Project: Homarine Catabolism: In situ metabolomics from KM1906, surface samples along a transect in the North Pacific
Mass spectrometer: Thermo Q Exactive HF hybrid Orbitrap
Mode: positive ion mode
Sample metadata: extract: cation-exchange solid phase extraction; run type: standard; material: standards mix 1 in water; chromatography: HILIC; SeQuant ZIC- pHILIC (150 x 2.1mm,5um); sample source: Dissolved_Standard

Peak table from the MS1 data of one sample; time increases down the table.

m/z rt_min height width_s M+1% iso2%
395.920 20.75 1.7e4 19 - -
129.077 20.76 6.0e4 178 - -
159.158 20.76 2.4e4 14 - -
357.928 20.76 2.3e4 13 - -
164.136 20.76 2.2e4 118 - -
125.082 20.76 1.9e4 31 - -
226.904 20.76 1.9e4 6 - -
502.880 20.76 1.8e4 10 - -
122.060 20.76 1.8e4 32 - -
202.144 20.76 1.7e4 28 - -
420.333 20.76 1.7e4 25 - -
338.909 20.76 1.7e4 38 - -
260.151 20.78 6.9e4 38 - -
284.197 20.78 2.0e4 79 - -
82.014 20.78 1.9e4 18 - -
125.096 20.78 1.7e4 32 - -
91.030 20.78 1.6e4 13 - -
376.938 20.79 2.7e4 39 - -
155.107 20.79 2.4e4 32 - -
148.112 20.79 2.3e4 27 - -
74.061 20.81 7.7e4 100 - -
112.087 20.81 2.2e4 45 - -
211.097 20.81 2.0e4 96 - -
373.946 20.83 4.5e4 87 - -
333.056 20.83 2.7e4 33 - -
334.090 20.83 2.0e4 45 - -
335.979 20.83 1.8e4 29 - -
287.179 20.83 1.8e4 14 - -
146.926 20.83 1.8e4 32 - -
304.937 20.83 1.7e4 90 - -
178.986 20.84 2.8e4 65 - -
174.001 20.84 2.5e4 80 - -
280.900 20.84 2.3e4 55 - -
186.186 20.86 2.7e4 47 - -
152.128 20.86 2.1e4 32 - -
144.982 20.87 1.0e5 152 - -
141.051 20.87 6.8e4 155 - -
316.189 20.87 2.9e4 23 - -
156.138 20.87 2.2e4 133 - -
93.070 20.87 1.8e4 19 - -
252.929 20.87 1.8e4 15 - -
277.099 20.89 4.4e4 20 - -
103.087 20.89 2.1e4 16 - -
182.027 20.89 1.8e4 25 - -
217.950 20.89 1.7e4 16 - -
150.027 20.90 3.3e4 31 - -
230.917 20.90 3.3e4 53 - -
149.117 20.90 2.1e4 98 - -
273.961 20.92 4.6e4 78 - -
250.051 20.92 3.4e4 7 - -
280.984 20.92 3.2e4 140 - -
300.885 20.93 5.7e4 218 - -
434.870 20.93 2.2e4 50 - -
135.067 20.93 2.0e4 33 - -
467.120 20.93 1.9e4 23 - -
300.924 20.93 1.9e4 42 - -
102.055 20.93 1.7e4 28 - -
322.868 20.93 1.7e4 25 - -
188.942 20.95 1.7e4 14 - -
227.243 20.96 2.2e4 18 - -
128.107 20.96 1.9e4 85 - -
124.051 20.98 3.9e4 17 - -
430.899 20.98 2.3e4 24 - -
453.903 20.98 2.2e4 27 - -
84.058 20.98 2.1e4 11 - -
239.932 20.98 1.8e4 11 - -
439.842 20.98 1.7e4 26 - -
110.061 20.98 1.7e4 19 - -
218.937 20.99 6.2e4 224 - -
412.889 20.99 2.8e4 63 - -
536.166 20.99 2.1e4 113 - -
352.937 20.99 2.0e4 49 - -
242.915 20.99 1.9e4 34 - -
87.067 21.03 1.9e4 127 - -
188.128 21.03 1.8e4 33 - -
244.933 21.04 2.1e4 29 - -
173.081 21.04 1.8e4 14 - -
198.149 21.06 2.0e4 173 - -
251.978 21.07 2.9e4 44 - -
344.893 21.07 1.9e4 59 - -
234.116 21.09 1.7e4 38 - -
143.107 21.09 1.7e4 53 - -
174.113 21.09 1.7e4 9 - -
114.067 21.10 4.5e4 10 - -
104.108 21.10 4.0e4 5 - -
124.043 21.10 2.6e4 9 - -
353.935 21.10 1.8e4 61 - -
417.050 21.10 1.8e4 37 - -
179.064 21.10 1.8e4 63 - -
89.080 21.10 1.7e4 32 - -
101.035 21.10 1.6e4 45 - -
115.051 21.12 1.8e4 46 - -
462.147 21.13 2.1e4 119 - -
101.080 21.13 2.0e4 36 - -
379.901 21.13 2.0e4 54 - -
467.120 21.15 1.8e4 49 - -
347.967 21.15 1.7e4 35 - -
222.966 21.16 2.3e4 22 - -
183.102 21.16 1.7e4 52 - -
257.968 21.20 3.2e4 53 - -
